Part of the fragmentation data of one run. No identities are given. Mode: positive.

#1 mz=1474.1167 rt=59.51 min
392.4009 [10]
587.6934 [3]
605.6909 [100]
606.3217 [7]
728.6277 [43]
746.6590 [65]
969.0641 [5]
997.0308 [5]

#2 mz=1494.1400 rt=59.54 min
605.6500 [67]
606.6616 [100]
607.6752 [53]
746.6454 [40]
747.6881 [65]
748.7196 [33]

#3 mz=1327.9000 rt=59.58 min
439.2999 [10]
495.3765 [35]
496.4376 [21]
552.4690 [10]
553.4863 [14]
607.5599 [10]
608.6037 [30]
663.5157 [42]
664.5408 [100]
665.6680 [48]

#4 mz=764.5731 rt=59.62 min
184.1069 [38]
185.1243 [18]
186.1352 [9]
264.3018 [39]
584.7395 [100]
586.7396 [17]
602.7163 [36]
663.5844 [33]
664.5449 [15]
665.6578 [34]

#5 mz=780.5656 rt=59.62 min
389.4690 [17]
390.3732 [70]
391.4490 [53]
393.4833 [17]
418.7007 [10]
419.4281 [27]
639.7181 [100]
664.6246 [10]
722.7605 [11]
762.6658 [36]

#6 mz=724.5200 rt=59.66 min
184.0804 [7]
311.3802 [14]
386.2914 [7]
390.4461 [8]
605.7300 [7]
607.1570 [9]
663.6605 [75]
664.6725 [54]
665.6609 [100]
681.5773 [52]

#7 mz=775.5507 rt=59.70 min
113.1071 [4]
184.0732 [100]
185.0766 [20]
186.0775 [8]
439.1900 [3]
606.5431 [5]
608.3794 [5]
634.5776 [15]

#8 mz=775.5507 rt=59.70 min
184.0347 [12]
606.8428 [4]
632.7460 [19]
633.7592 [20]
634.7136 [100]

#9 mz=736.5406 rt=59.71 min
184.0732 [44]
185.0765 [10]
186.0768 [3]
266.2841 [100]
292.3000 [64]
327.0770 [5]
495.2525 [7]
551.3353 [4]
552.3156 [4]
607.3889 [6]

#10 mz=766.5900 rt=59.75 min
363.3862 [19]
364.3026 [25]
377.4414 [11]
378.3399 [32]
390.3246 [42]
403.3817 [13]
404.3611 [100]
418.3164 [20]
586.6535 [26]
748.6989 [43]

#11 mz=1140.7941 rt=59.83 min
511.4423 [25]
550.4894 [35]
608.7224 [19]
630.6272 [44]
654.8994 [100]
767.9662 [15]
943.0624 [30]
978.8904 [70]
1104.9900 [28]
1123.1230 [64]

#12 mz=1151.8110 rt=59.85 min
475.5764 [26]
526.0062 [28]
553.5643 [21]
565.4072 [33]
665.9210 [24]
676.4264 [23]
771.7061 [31]
829.1482 [15]
893.1805 [22]
1135.0667 [100]

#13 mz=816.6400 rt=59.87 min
184.0325 [100]
185.0233 [26]
186.0212 [9]
631.6508 [27]

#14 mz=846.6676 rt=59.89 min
591.7727 [5]
659.8071 [9]
660.8503 [15]
661.7653 [100]
662.4684 [4]
705.6825 [4]
787.7292 [4]
788.7975 [14]
828.8046 [5]

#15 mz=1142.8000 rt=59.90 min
312.3895 [40]
655.7290 [28]
656.8485 [33]
774.1327 [20]
818.8293 [38]
870.2247 [29]
899.9749 [28]
980.9576 [48]
1061.5913 [15]
1125.0266 [100]

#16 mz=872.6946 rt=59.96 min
210.1365 [30]
309.3849 [26]
687.7441 [100]
814.9056 [23]

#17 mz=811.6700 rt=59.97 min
184.0251 [100]
628.6359 [8]
670.7913 [11]
751.8011 [5]
752.6426 [49]
793.7816 [25]

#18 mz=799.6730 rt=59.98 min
184.0358 [100]
185.0266 [18]
659.7611 [6]
782.7588 [25]

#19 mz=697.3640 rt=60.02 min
305.3458 [17]
323.3694 [100]
340.0535 [27]
566.7422 [4]
678.7580 [10]
680.3167 [73]

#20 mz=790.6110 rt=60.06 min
184.0732 [100]
185.0767 [35]
186.0775 [21]

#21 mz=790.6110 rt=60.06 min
184.0454 [13]
185.1075 [5]
186.1624 [3]
605.6771 [11]
606.6807 [100]
611.7927 [5]

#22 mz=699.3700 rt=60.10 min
305.2837 [14]
307.3535 [9]
323.3540 [95]
324.3234 [33]
325.3254 [39]
340.1547 [11]
341.1922 [8]
342.0648 [24]
681.2684 [12]
682.4539 [100]

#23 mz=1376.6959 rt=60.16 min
650.6152 [25]
707.8760 [14]
1008.9369 [34]
1009.8807 [100]
1010.9471 [28]
1173.9739 [69]
1262.5702 [13]
1353.1570 [67]
1358.8712 [20]

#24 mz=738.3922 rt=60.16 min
266.2839 [100]
267.2872 [86]
268.2903 [11]
295.3188 [4]

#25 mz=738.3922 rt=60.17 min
266.3047 [100]
267.3161 [97]
295.3450 [4]
421.3192 [5]
583.7184 [4]
663.6260 [14]
694.7324 [12]
695.6825 [28]
719.9905 [4]
720.8068 [4]

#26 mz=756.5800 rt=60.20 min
267.2829 [5]
364.3347 [79]
365.3222 [100]
366.3071 [50]
391.3922 [25]
392.3936 [48]
393.3698 [39]
394.3333 [6]
615.6571 [20]
738.7054 [35]

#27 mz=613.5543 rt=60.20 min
277.2976 [12]
279.3186 [100]
315.3414 [9]
468.6837 [7]
482.6837 [9]
539.7563 [8]
557.6084 [15]
577.6753 [8]
594.7762 [37]
595.7581 [96]

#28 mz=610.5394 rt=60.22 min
149.0440 [41]
221.0843 [34]
239.0932 [34]
285.0091 [100]
286.0086 [55]
296.3309 [35]
355.0689 [46]
356.0685 [63]
499.3342 [51]
592.6689 [39]

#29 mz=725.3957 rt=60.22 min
337.3676 [5]
363.3486 [32]
364.3106 [100]
388.2837 [6]
390.3242 [28]
392.3161 [7]
608.8755 [12]
669.6829 [4]
682.4851 [6]
708.6893 [22]

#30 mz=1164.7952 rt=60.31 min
421.4417 [43]
536.3329 [64]
552.4487 [45]
578.7723 [57]
678.7833 [52]
775.6497 [43]
979.0227 [100]
1001.8910 [62]
1003.1134 [46]
1148.1367 [83]

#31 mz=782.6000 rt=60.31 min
390.3444 [57]
391.3461 [100]
392.3414 [74]
393.3523 [22]
641.6813 [17]
723.6239 [19]
763.7959 [6]
764.7137 [29]

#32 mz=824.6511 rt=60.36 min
184.0265 [100]
641.7490 [4]
683.7169 [10]
765.7386 [11]

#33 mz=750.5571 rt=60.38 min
120.9663 [10]
164.0078 [17]
184.0731 [100]
185.0769 [27]
186.0775 [18]
314.9392 [5]
361.2749 [5]
428.4311 [4]
609.5123 [9]
707.4982 [21]

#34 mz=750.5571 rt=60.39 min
184.1621 [42]
185.1539 [19]
390.4013 [28]
607.6860 [9]
609.7255 [27]
626.8172 [15]
663.6155 [12]
707.6870 [100]
732.7294 [21]
733.7688 [12]

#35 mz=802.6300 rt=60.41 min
184.0349 [39]
412.3008 [7]
511.3171 [5]
661.6897 [17]
679.7506 [8]
759.6442 [100]
760.2574 [5]

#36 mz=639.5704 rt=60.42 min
283.3189 [41]
284.2798 [19]
305.3008 [81]
311.3807 [37]
312.3506 [22]
315.3876 [13]
583.5481 [22]
620.8721 [13]
621.7776 [100]
622.6931 [15]

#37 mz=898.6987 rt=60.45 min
109.1008 [4]
118.1224 [11]
184.0731 [100]
198.9948 [4]
267.9714 [4]
309.2777 [11]
588.5683 [4]
603.5223 [4]
662.0553 [4]
794.3034 [5]

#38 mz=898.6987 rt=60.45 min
309.3531 [16]
603.6788 [38]
712.7408 [15]
713.7701 [74]
780.7622 [26]
838.8064 [26]
840.9143 [100]
880.2301 [16]
880.9233 [71]
881.8563 [39]

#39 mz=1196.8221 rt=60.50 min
485.3650 [13]
624.6315 [14]
634.9227 [9]
710.8451 [100]
816.6464 [11]
867.7986 [12]
934.9852 [11]
1034.8789 [24]
1110.6984 [21]
1179.3472 [60]

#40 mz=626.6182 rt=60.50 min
299.3578 [9]
414.4958 [9]
454.5072 [10]
482.5725 [11]
552.6359 [8]
568.7379 [20]
569.6330 [7]
570.5381 [39]
608.6707 [100]
609.6823 [15]

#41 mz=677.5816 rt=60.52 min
364.3337 [11]
365.3604 [10]
383.4202 [10]
565.4275 [9]
617.7798 [9]
621.4924 [100]
645.8219 [35]
658.9240 [15]
659.7735 [68]
660.7379 [29]

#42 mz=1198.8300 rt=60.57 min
597.7307 [28]
635.4900 [33]
639.4370 [24]
1036.8276 [100]
1037.9803 [41]
1109.1304 [19]
1139.2812 [17]
1163.1029 [28]
1167.0800 [19]
1182.4028 [28]

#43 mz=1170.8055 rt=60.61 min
579.6704 [41]
625.9683 [26]
685.0725 [55]
781.7020 [37]
845.8672 [29]
846.8712 [90]
927.1527 [24]
968.8330 [41]
1009.0135 [100]
1073.0939 [23]

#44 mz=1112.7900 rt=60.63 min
378.3093 [64]
498.5296 [88]
510.2257 [95]
512.6072 [62]
527.3301 [72]
552.5183 [83]
626.5871 [100]
980.8716 [86]
1015.0565 [79]
1033.3083 [69]

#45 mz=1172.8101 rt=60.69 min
570.3264 [46]
572.6016 [38]
650.7343 [43]
668.7748 [100]
686.9263 [62]
848.7465 [42]
882.8324 [38]
1010.9176 [85]
1115.3005 [59]
1155.1819 [75]

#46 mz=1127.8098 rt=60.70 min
421.3921 [13]
480.4135 [14]
498.4254 [100]
542.3692 [9]
788.7765 [13]
797.6992 [9]
862.7649 [13]
1033.9928 [10]
1111.0831 [34]
1112.3108 [12]

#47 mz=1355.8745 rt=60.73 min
472.5632 [25]
768.9133 [42]
789.0608 [23]
991.4048 [39]
1060.0277 [22]
1064.9907 [100]
1070.8894 [34]
1153.0480 [58]
1320.1974 [32]
1338.2538 [33]

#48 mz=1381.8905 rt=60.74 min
788.7937 [14]
1014.9933 [34]
1015.9836 [100]
1016.9968 [15]
1070.8440 [14]
1177.0247 [25]
1178.1211 [53]
1179.1459 [55]
1225.2423 [18]
1364.2434 [29]

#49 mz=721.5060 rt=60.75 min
184.0449 [100]
185.0719 [23]
371.1076 [17]
621.5433 [39]
663.6301 [23]
676.8145 [15]
677.6288 [83]
703.8593 [8]
704.7534 [18]
705.6479 [14]

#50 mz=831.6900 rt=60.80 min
184.0617 [100]
646.7722 [5]
667.8469 [4]
668.8071 [5]
669.8763 [25]
773.8440 [5]
813.8097 [13]

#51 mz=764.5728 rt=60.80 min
100.1120 [4]
102.1275 [7]
184.0731 [100]
185.0767 [23]
186.0772 [11]
292.2989 [5]
293.3033 [8]
365.3409 [58]
721.5131 [3]

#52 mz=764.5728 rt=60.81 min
184.0308 [39]
185.0256 [8]
365.3739 [100]
579.6594 [39]
635.6669 [8]
663.6710 [22]
664.5780 [19]
665.6312 [55]
721.6539 [26]
746.7302 [9]

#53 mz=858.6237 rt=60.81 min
124.1116 [3]
124.9998 [9]
184.0729 [100]
185.0768 [11]
246.0883 [12]

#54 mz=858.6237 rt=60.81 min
184.1001 [13]
196.2371 [10]
246.2374 [3]
673.7488 [100]
717.7589 [33]
800.9092 [11]
840.9152 [6]

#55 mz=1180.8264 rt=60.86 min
554.4566 [32]
572.6854 [25]
693.7197 [25]
694.9194 [100]
819.0900 [25]
1018.6504 [56]
1138.0696 [22]
1154.4873 [25]
1163.0802 [92]
1163.9506 [23]

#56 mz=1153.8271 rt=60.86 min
500.4392 [51]
519.4745 [32]
526.3726 [36]
648.8235 [33]
666.8097 [42]
667.8651 [100]
761.6343 [33]
830.0039 [43]
991.8810 [37]
1136.3132 [32]

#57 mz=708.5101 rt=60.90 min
184.0730 [37]
185.0776 [5]
315.2785 [4]
495.2646 [27]
551.3281 [64]
607.3903 [100]
663.4531 [85]

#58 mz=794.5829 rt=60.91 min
184.0982 [8]
609.7583 [6]
639.7200 [9]
653.6565 [45]
670.7935 [7]
671.7426 [5]
735.6385 [100]
736.3505 [5]
751.5696 [52]
776.6625 [10]

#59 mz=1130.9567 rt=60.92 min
252.2681 [10]
264.2682 [100]
278.2831 [10]
282.2786 [13]
292.2995 [25]
626.6248 [6]
628.6367 [8]
644.6307 [12]

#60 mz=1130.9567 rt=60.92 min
264.2384 [21]
292.2940 [6]
614.7357 [4]
626.7390 [74]
628.7362 [12]
644.7136 [100]
645.4078 [4]
806.7876 [13]
968.8842 [43]

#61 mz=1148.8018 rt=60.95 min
379.4127 [50]
606.5771 [30]
629.6684 [31]
662.8956 [67]
813.0394 [18]
825.1495 [44]
975.9635 [55]
987.9879 [21]
1007.6888 [39]
1131.0223 [100]

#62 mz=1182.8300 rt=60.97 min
582.5920 [23]
659.5559 [24]
679.0152 [21]
697.0133 [15]
851.7633 [13]
858.9282 [14]
904.9039 [20]
1020.9316 [100]
1122.7771 [19]
1150.8945 [15]

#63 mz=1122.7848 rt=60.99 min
339.2573 [17]
536.5233 [22]
617.6746 [24]
620.6754 [26]
636.8014 [38]
960.9965 [100]
995.3882 [32]
1091.0376 [19]
1104.9276 [39]
1105.5958 [24]

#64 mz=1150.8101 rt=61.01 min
512.4130 [39]
540.3511 [68]
554.5178 [58]
564.5060 [38]
592.6658 [57]
729.1633 [38]
772.8640 [31]
988.1935 [53]
1086.7964 [33]
1132.9705 [100]

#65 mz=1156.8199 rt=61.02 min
498.4856 [14]
572.8293 [15]
600.5907 [18]
670.0189 [43]
671.0739 [31]
994.9473 [100]
996.0021 [31]
1097.2028 [22]
1125.8326 [19]
1139.1542 [36]

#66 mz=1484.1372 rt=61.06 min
364.4020 [15]
392.4484 [40]
589.7468 [10]
613.7672 [15]
730.7948 [49]
753.7787 [12]
754.7151 [100]
976.9926 [10]
981.1405 [16]
1004.8508 [11]

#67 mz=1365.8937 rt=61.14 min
667.7787 [79]
676.1057 [40]
758.4953 [65]
805.7146 [35]
1004.2761 [67]
1024.3687 [41]
1051.4089 [38]
1172.3020 [38]
1222.0065 [55]
1306.3994 [100]

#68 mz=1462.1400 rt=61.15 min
364.3398 [11]
392.3779 [34]
589.7373 [21]
590.7727 [17]
591.7086 [12]
730.6831 [43]
731.7188 [100]
732.7698 [54]
982.0610 [15]
983.1116 [18]

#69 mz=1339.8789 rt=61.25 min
738.8356 [44]
744.7274 [37]
772.9821 [100]
788.7358 [38]
974.9095 [54]
1094.1740 [50]
1161.0367 [69]
1190.2679 [73]
1246.4836 [49]
1322.0486 [99]

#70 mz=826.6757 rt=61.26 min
184.0780 [46]
185.1541 [8]
657.8219 [3]
683.8138 [8]
684.8340 [13]
685.7794 [100]
686.5446 [4]
767.7212 [25]
808.8873 [12]

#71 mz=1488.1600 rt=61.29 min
390.3359 [27]
391.4487 [24]
392.4275 [28]
730.7699 [29]
731.7384 [47]
732.7317 [31]
756.8286 [51]
757.7745 [100]
758.8466 [41]
1009.1465 [25]

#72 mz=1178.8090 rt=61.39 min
555.4984 [13]
592.7114 [8]
628.5632 [11]
674.8387 [10]
819.2335 [17]
1016.9812 [100]
1017.9655 [10]
1077.1526 [14]
1146.0801 [14]
1161.2632 [62]

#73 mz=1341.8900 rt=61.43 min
594.9194 [23]
739.1007 [43]
747.9546 [41]
748.7949 [29]
774.8741 [48]
1050.9543 [40]
1178.9601 [30]
1180.1870 [42]
1323.0830 [28]
1324.3365 [100]

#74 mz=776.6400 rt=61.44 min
184.0444 [71]
185.0175 [14]
185.9650 [4]
652.7081 [100]
733.7023 [7]

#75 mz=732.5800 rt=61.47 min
184.0731 [100]
295.3184 [6]
339.2890 [47]
340.2924 [72]
341.2950 [38]
368.3228 [7]
392.2922 [7]
393.2951 [12]
394.2988 [5]
591.5693 [6]

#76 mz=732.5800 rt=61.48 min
339.3561 [18]
340.3513 [23]
341.3362 [10]
365.3420 [10]
392.3949 [73]
393.3774 [100]
394.3619 [37]
591.6900 [54]
713.7128 [18]
714.7501 [22]

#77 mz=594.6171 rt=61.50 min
576.7145 [100]
577.7279 [31]

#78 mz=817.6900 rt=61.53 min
184.0346 [100]
185.0248 [10]
186.0648 [9]
631.7392 [9]
632.6934 [86]
799.9069 [33]

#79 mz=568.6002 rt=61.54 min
267.3102 [93]
268.3003 [100]
301.3513 [51]
310.3880 [40]
311.3688 [50]
312.3719 [20]
328.4054 [30]
549.7222 [38]
550.7300 [92]
551.6494 [24]

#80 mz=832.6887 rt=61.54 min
184.0464 [49]
518.3430 [19]
630.8720 [18]
648.7004 [68]
671.7725 [27]
692.7729 [20]
803.9803 [100]
815.7816 [41]
824.4691 [24]
825.1749 [19]

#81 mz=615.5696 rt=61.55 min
264.2888 [12]
265.2734 [7]
279.2562 [32]
287.3253 [7]
305.3058 [25]
557.7273 [10]
579.6899 [11]
596.8389 [29]
597.6898 [100]
598.6597 [9]

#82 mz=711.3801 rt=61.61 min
319.3227 [22]
337.3572 [100]
340.0711 [28]
577.6293 [17]
578.6315 [11]
586.7974 [10]
591.7713 [12]
612.7734 [13]
692.8124 [23]
694.2340 [68]

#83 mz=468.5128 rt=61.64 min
297.3558 [16]
436.5112 [19]
451.6693 [100]

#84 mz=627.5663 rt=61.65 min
95.0854 [5]
121.1011 [3]
264.2686 [3]
459.3016 [10]
515.3638 [100]
571.4266 [54]

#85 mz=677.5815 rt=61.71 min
95.0856 [6]
97.1013 [4]
184.0727 [14]
264.2663 [5]
300.2907 [4]
439.2039 [10]
509.2813 [22]
565.3436 [100]
621.4066 [22]
659.6572 [9]

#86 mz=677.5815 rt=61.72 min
364.3276 [5]
365.3045 [6]
565.5574 [12]
617.7346 [7]
621.5109 [100]
641.7864 [4]
645.7087 [5]
658.8341 [14]
659.7548 [41]
660.7354 [10]

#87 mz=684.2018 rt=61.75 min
149.0448 [27]
221.0841 [32]
225.0428 [30]
239.0947 [20]
285.0094 [19]
299.0615 [18]
341.0174 [42]
355.0697 [56]
359.0283 [100]
429.0885 [34]

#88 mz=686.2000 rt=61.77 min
149.0447 [45]
221.0841 [45]
225.0428 [40]
343.0152 [38]
355.0696 [50]
357.0672 [55]
359.0282 [95]
360.0286 [59]
361.0255 [100]
431.0867 [43]

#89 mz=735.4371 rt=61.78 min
184.0629 [71]
322.0429 [25]
361.4435 [39]
379.4304 [100]
592.7653 [14]
593.7308 [62]
594.7343 [17]
615.7239 [9]
637.6998 [14]
718.3235 [47]

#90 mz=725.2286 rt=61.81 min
364.3370 [56]
390.4002 [39]
577.7299 [27]
608.8964 [27]
661.9156 [27]
669.7152 [22]
681.6074 [77]
682.6292 [33]
706.7766 [100]
707.8645 [92]

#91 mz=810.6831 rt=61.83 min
146.9816 [42]
184.0731 [93]
207.9979 [14]
252.2679 [5]
264.2684 [17]
605.5483 [9]
626.5829 [14]
627.5888 [100]
751.5828 [37]

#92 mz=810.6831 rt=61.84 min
184.0567 [4]
627.6921 [7]
630.7574 [13]
648.7788 [4]
669.8243 [4]
750.9033 [10]
751.7152 [100]
792.8020 [16]

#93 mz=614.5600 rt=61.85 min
264.3321 [27]
314.3242 [22]
340.3754 [24]
341.3738 [23]
353.4337 [18]
469.6518 [18]
579.6667 [63]
595.7860 [91]
596.7682 [100]
597.6908 [68]

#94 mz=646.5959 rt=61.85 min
227.2306 [96]
227.9333 [5]
290.2885 [3]
554.7352 [9]
572.7256 [3]
610.7353 [3]
627.8540 [6]
628.7654 [100]
629.7290 [53]

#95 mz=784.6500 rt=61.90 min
184.0191 [13]
390.3260 [82]
391.3166 [100]
392.3242 [56]
393.3630 [24]
394.3744 [35]
395.3600 [25]
419.3481 [11]
643.7023 [28]
766.7391 [56]

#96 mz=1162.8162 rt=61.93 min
512.5218 [28]
593.0065 [29]
656.8943 [33]
657.8163 [35]
676.0228 [100]
676.7695 [27]
909.2688 [30]
1000.9532 [32]
1145.0134 [30]
1146.3821 [30]

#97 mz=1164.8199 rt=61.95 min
508.4745 [31]
658.8976 [36]
678.0258 [40]
678.9590 [44]
894.6885 [30]
1002.9576 [37]
1083.2168 [60]
1104.4371 [45]
1121.8071 [38]
1147.1981 [100]

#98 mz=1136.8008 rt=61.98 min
630.8810 [42]
631.8353 [63]
632.7474 [100]
648.8046 [31]
649.8477 [87]
650.8079 [86]
812.9097 [28]
973.8984 [13]
974.9366 [36]
1119.1862 [16]

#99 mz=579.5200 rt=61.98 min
239.2513 [52]
240.2414 [41]
247.2614 [23]
248.2527 [21]
265.2787 [89]
266.2677 [100]
313.3186 [24]
314.3228 [28]
321.3398 [22]
322.3404 [24]

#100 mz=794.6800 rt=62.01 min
252.2682 [11]
253.2717 [11]
264.2685 [100]
265.2718 [91]
266.2748 [25]
282.2790 [10]
283.2821 [10]
614.6161 [5]
616.6299 [6]
632.6244 [4]

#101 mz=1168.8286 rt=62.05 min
568.6801 [19]
583.4406 [15]
682.9504 [69]
799.9856 [20]
826.6062 [23]
1007.0244 [100]
1015.2916 [19]
1092.2021 [23]
1109.7310 [19]
1151.0306 [50]

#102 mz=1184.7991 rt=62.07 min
1022.9524 [100]
1023.9438 [13]

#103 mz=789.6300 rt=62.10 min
184.0811 [100]
185.0756 [14]
604.6522 [22]
771.8386 [13]

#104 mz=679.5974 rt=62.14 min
184.0730 [10]
440.2028 [9]
441.2069 [8]
510.2858 [6]
511.2894 [18]
566.3458 [48]
567.3507 [100]
619.6466 [6]
623.4120 [34]
661.6613 [8]

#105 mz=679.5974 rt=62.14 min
566.4859 [5]
567.5113 [9]
619.8213 [8]
621.6945 [4]
622.6686 [18]
623.5390 [100]
624.3929 [4]
660.9115 [5]
661.7695 [22]
662.7551 [10]

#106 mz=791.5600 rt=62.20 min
184.0206 [48]
185.0031 [15]
186.0663 [5]
605.7000 [8]
606.6615 [100]
607.3176 [4]
773.7849 [7]

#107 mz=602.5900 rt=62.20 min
252.2390 [4]
264.2976 [81]
265.2319 [10]
282.3502 [7]
572.6745 [18]
584.7104 [100]

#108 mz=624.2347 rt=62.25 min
149.0447 [45]
167.0553 [18]
221.0840 [100]
225.0427 [83]
239.0946 [65]
281.0509 [21]
295.1027 [44]
299.0613 [40]
313.1134 [8]
369.1213 [14]

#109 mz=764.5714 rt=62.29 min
184.0829 [86]
266.3199 [100]
292.3433 [33]
465.5154 [25]
467.5190 [26]
491.4841 [63]
575.6532 [28]
579.7279 [84]
746.8784 [57]
747.9089 [25]

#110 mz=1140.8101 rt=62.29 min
538.4744 [19]
554.4666 [23]
580.5217 [42]
582.5192 [27]
658.8377 [20]
1063.0651 [21]
1081.0581 [28]
1094.0804 [20]
1109.0017 [29]
1123.2161 [100]

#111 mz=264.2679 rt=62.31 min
82.0917 [15]
132.1396 [100]
133.1234 [96]
152.0953 [16]
178.2300 [16]
204.1995 [29]
207.2157 [28]
218.2222 [21]
246.2376 [50]
247.2492 [57]

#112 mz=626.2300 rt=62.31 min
149.0446 [75]
167.0551 [27]
221.0838 [95]
222.0844 [27]
223.0803 [33]
225.0425 [100]
226.0427 [31]
227.0387 [38]
239.0946 [62]
299.0613 [31]

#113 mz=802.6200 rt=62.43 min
184.0983 [17]
659.7958 [7]
660.8066 [12]
661.7720 [100]
784.8008 [5]

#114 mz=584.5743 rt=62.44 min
236.2314 [45]
264.2364 [100]
264.9418 [6]
338.3719 [4]
566.6707 [10]
567.6137 [4]

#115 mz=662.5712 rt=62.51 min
287.2983 [10]
341.3492 [69]
361.3160 [8]
551.4776 [6]
607.5031 [100]
627.6091 [16]
632.8082 [7]
643.7702 [6]
644.7876 [41]
645.6675 [69]

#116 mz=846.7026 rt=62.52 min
170.1530 [3]
184.0730 [100]
185.0765 [18]
186.0775 [15]
661.6121 [19]

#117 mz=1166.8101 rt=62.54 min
444.5127 [44]
503.6694 [35]
556.3683 [35]
582.4371 [74]
680.9039 [77]
833.0394 [36]
1005.3793 [77]
1026.1274 [43]
1117.3304 [44]
1149.3132 [100]

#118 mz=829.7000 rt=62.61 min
184.0901 [100]
185.0818 [24]
186.0503 [8]
644.8084 [3]
688.8512 [8]
770.7239 [4]
811.8961 [37]

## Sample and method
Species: Homo sapiens
Acquired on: LTQ Orbitrap Velos
Study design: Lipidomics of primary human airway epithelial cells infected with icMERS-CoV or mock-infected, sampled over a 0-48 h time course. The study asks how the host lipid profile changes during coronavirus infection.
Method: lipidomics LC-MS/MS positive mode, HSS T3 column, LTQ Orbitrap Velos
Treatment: icMERS-CoV infection
Time: 0 h
Material: primary human airway epithelial cells
Project: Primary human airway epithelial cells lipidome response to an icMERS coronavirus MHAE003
